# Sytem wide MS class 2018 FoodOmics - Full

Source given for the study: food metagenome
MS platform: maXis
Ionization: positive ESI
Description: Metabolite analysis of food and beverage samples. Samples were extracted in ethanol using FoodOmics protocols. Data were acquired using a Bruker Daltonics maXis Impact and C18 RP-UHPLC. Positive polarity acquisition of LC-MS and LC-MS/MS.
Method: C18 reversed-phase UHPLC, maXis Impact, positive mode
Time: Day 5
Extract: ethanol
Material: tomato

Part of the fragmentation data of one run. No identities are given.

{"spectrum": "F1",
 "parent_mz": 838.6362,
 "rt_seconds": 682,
 "mass": [216.921, 317.878, 773.508, 838.639],
 "int": [157, 107, 86, 999]}

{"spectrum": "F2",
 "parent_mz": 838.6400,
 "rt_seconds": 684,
 "mass": [216.918, 226.950, 317.874, 352.892, 773.503, 838.639],
 "int": [43, 67, 53, 33, 35, 999]}

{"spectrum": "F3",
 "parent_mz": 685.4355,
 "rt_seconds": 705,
 "mass": [685.435],
 "int": [999]}

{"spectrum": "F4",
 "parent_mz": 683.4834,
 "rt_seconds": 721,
 "mass": [295.895, 615.495, 616.500, 617.503],
 "int": [31, 999, 371, 66]}

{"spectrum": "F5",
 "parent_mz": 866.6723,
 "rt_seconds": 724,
 "mass": [216.924, 226.945, 863.495, 864.497, 866.668],
 "int": [40, 63, 196, 128, 999]}

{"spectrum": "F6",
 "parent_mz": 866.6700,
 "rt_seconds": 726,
 "mass": [158.964, 226.956, 317.877, 863.489, 864.497, 866.673],
 "int": [75, 69, 39, 141, 92, 999]}

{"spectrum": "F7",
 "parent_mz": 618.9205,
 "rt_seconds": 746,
 "mass": [226.950, 368.940, 393.965, 415.967, 455.989, 477.988, 540.004, 558.013, 615.585, 616.588],
 "int": [121, 149, 349, 172, 146, 272, 999, 270, 251, 211]}

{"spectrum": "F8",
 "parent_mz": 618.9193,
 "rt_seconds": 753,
 "mass": [415.971, 455.986, 475.998, 477.989, 540.008, 558.016, 615.579, 616.593],
 "int": [176, 422, 248, 393, 999, 554, 327, 327]}

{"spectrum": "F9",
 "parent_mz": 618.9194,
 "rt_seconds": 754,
 "mass": [90.978, 158.963, 331.949, 333.946, 351.969, 368.952, 393.968, 413.981, 415.973, 455.985, 475.993, 477.989, 540.006, 558.015, 615.576, 616.579],
 "int": [126, 103, 223, 141, 122, 103, 328, 107, 125, 271, 302, 479, 999, 413, 347, 221]}

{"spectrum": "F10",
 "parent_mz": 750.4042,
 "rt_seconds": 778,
 "mass": [149.000, 158.963, 167.007, 226.951, 295.898, 317.878, 467.252, 544.929, 625.525, 709.379, 710.381, 711.377, 712.379, 713.370, 747.485],
 "int": [35, 32, 28, 47, 29, 33, 34, 32, 30, 999, 448, 439, 188, 30, 34]}

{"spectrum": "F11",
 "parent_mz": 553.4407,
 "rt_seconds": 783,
 "mass": [81.069, 90.978, 121.102, 123.119, 137.134, 145.099, 147.116, 157.101, 220.951, 298.347, 550.628, 551.363, 551.634],
 "int": [38, 47, 70, 42, 40, 49, 65, 41, 39, 38, 999, 40, 395]}

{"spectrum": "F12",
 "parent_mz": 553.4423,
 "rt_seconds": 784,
 "mass": [119.084, 123.120, 133.102, 145.102, 211.147, 216.922, 550.629, 551.631],
 "int": [51, 65, 49, 50, 48, 78, 999, 399]}

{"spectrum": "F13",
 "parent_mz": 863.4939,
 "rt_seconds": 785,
 "mass": [216.923, 226.951, 420.881, 583.252, 588.559, 607.249, 608.256, 861.492, 863.493],
 "int": [46, 59, 43, 60, 28, 64, 41, 121, 999]}

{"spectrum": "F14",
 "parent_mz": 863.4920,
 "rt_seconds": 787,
 "mass": [158.962, 216.926, 226.951, 270.989, 329.020, 583.251, 607.251, 608.258, 609.273, 861.482, 863.493],
 "int": [27, 25, 33, 19, 19, 69, 88, 25, 21, 176, 999]}

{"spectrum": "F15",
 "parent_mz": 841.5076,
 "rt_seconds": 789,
 "mass": [90.979, 158.963, 200.950, 207.997, 226.951, 227.956, 294.940, 336.930, 362.862, 362.925, 363.934, 378.912, 404.906, 430.912, 431.917, 432.910, 498.833, 498.902, 566.888, 615.495, 839.493],
 "int": [22, 82, 25, 16, 999, 47, 109, 12, 19, 400, 17, 12, 13, 339, 27, 10, 10, 78, 63, 19, 31]}

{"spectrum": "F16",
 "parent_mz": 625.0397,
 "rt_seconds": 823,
 "mass": [393.971, 413.977, 415.972, 455.987, 475.992, 477.990, 540.006, 541.008, 558.016, 622.029, 623.032],
 "int": [26, 15, 15, 21, 26, 46, 118, 17, 41, 999, 178]}

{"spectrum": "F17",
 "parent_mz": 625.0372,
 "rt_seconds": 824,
 "mass": [331.953, 393.971, 413.977, 415.971, 455.986, 475.994, 477.989, 540.007, 541.009, 558.016, 622.029, 623.032],
 "int": [14, 23, 16, 15, 21, 27, 41, 111, 17, 44, 999, 181]}
